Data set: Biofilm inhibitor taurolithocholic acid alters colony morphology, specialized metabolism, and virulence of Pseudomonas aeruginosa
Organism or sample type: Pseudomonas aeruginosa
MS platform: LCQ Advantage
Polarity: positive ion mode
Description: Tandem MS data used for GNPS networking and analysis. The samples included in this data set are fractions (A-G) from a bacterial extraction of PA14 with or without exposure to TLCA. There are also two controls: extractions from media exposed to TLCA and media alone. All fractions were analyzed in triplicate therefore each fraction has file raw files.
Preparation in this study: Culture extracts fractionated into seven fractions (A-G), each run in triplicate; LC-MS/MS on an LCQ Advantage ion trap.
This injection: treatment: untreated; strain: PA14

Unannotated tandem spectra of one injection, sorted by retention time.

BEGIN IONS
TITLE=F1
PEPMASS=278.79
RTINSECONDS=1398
136.10 36
149.02 454
166.65 999
184.58 176
204.85 251
232.89 128
260.80 151
END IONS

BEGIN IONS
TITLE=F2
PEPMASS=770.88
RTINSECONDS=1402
385.36 535
413.15 406
429.67 630
575.73 437
625.11 987
626.76 999
671.97 628
685.30 483
695.02 422
750.76 715
END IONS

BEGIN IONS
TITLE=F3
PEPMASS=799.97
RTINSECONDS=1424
329.12 999
668.96 343
738.94 96
772.88 378
END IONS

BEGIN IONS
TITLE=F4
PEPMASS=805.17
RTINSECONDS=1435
412.49 104
413.12 821
414.08 999
555.89 36
621.76 64
END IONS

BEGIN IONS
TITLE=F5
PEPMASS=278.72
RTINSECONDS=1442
147.51 77
148.88 477
163.16 44
166.75 999
204.69 40
205.54 61
END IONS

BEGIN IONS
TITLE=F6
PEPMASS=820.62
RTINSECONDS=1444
314.07 414
409.20 223
429.03 305
556.26 242
567.87 122
687.49 156
704.62 841
707.32 208
713.29 491
802.33 999
END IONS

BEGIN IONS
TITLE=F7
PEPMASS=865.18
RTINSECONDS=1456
334.64 273
352.57 128
380.42 196
474.98 918
490.49 94
491.85 452
492.47 164
505.13 100
506.25 999
707.28 169
END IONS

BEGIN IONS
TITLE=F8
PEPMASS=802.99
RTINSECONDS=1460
390.07 999
613.75 474
630.58 383
657.55 392
674.66 461
687.22 252
689.71 321
717.96 263
763.31 764
784.16 389
END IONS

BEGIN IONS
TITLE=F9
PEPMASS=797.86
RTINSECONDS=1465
406.38 229
470.62 317
473.03 200
515.60 269
652.67 126
685.49 66
781.17 999
END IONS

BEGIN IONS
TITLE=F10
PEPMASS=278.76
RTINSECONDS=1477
148.87 522
166.70 999
204.61 108
245.62 81
250.61 119
END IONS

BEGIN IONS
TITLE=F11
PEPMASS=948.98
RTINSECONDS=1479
315.56 351
460.48 448
473.84 390
556.69 382
557.30 621
559.12 999
575.98 626
588.76 549
938.05 360
948.67 447
END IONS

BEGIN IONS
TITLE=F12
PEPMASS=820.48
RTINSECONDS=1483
256.77 270
427.88 999
462.72 468
493.30 155
524.20 410
559.16 613
576.88 675
676.04 511
685.41 841
712.12 248
END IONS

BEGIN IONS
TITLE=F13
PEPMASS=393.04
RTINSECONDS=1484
148.96 999
149.98 465
151.20 107
166.69 486
167.77 173
260.09 60
261.49 109
278.73 306
279.78 637
280.83 94
END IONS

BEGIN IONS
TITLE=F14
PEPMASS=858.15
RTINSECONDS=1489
318.00 129
662.15 76
707.18 586
708.60 999
720.39 125
746.33 208
794.32 72
813.86 110
820.12 75
856.60 302
END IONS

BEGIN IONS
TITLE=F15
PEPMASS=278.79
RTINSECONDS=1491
148.95 999
150.81 102
166.73 631
180.87 89
204.25 197
219.42 53
232.33 98
261.04 79
END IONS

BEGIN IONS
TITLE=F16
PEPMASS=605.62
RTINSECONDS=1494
306.46 85
385.50 67
417.88 72
425.57 330
482.93 116
493.24 455
514.44 72
549.37 471
594.99 999
596.20 65
END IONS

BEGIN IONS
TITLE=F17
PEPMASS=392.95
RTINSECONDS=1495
113.09 64
148.99 999
150.03 446
166.82 485
167.77 229
168.75 63
260.31 118
261.52 129
278.71 289
279.80 610
END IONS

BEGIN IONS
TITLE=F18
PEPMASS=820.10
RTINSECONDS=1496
380.74 546
428.17 541
453.96 710
624.85 999
646.22 601
676.21 555
678.03 959
769.98 836
791.35 593
801.59 547
END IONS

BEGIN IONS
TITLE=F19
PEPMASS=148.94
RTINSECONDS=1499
73.76 55
80.88 225
101.91 31
104.80 86
107.39 124
108.06 116
116.59 999
129.76 109
134.53 273
148.80 222
END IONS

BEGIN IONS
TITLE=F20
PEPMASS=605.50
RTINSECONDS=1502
278.72 93
369.51 364
410.04 87
425.78 431
436.88 88
482.84 149
493.17 832
549.07 665
595.02 999
596.00 107
END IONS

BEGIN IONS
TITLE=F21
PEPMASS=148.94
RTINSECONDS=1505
101.72 140
116.57 999
120.70 51
129.79 85
134.51 165
148.90 179
END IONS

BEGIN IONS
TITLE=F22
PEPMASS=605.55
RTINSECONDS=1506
313.59 79
369.61 107
425.58 315
437.07 54
482.84 123
493.32 361
514.02 65
549.23 764
594.99 999
596.18 162
END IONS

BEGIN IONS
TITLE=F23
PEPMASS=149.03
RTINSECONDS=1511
103.03 126
116.54 999
129.66 97
130.85 53
134.56 245
148.85 307
END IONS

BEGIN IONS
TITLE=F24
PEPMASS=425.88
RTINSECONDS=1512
159.08 415
185.60 143
223.99 204
257.14 999
300.69 88
302.97 377
404.58 212
END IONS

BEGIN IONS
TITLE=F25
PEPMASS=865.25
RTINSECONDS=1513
334.59 221
348.57 121
351.65 94
352.32 203
366.35 156
475.00 999
491.13 124
492.15 203
505.24 244
506.35 990
END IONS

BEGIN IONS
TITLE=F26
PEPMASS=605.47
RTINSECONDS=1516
278.67 86
313.88 136
362.52 156
425.68 370
482.93 145
493.20 472
549.09 420
549.70 149
594.44 97
595.04 999
END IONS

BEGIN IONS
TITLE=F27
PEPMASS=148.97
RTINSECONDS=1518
71.50 56
72.84 64
109.88 106
115.47 72
116.58 999
120.90 186
129.93 48
133.38 48
134.37 212
147.18 72
END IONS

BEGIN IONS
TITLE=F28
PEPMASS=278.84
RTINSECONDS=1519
148.89 628
166.76 999
202.78 63
204.68 148
236.79 195
246.13 102
260.78 38
END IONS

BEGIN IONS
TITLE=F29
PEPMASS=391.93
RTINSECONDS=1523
112.59 32
148.98 999
162.94 44
166.74 521
260.44 173
278.74 810
END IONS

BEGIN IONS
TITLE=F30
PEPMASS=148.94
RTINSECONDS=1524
84.68 51
116.63 999
129.79 95
134.55 159
148.95 207
END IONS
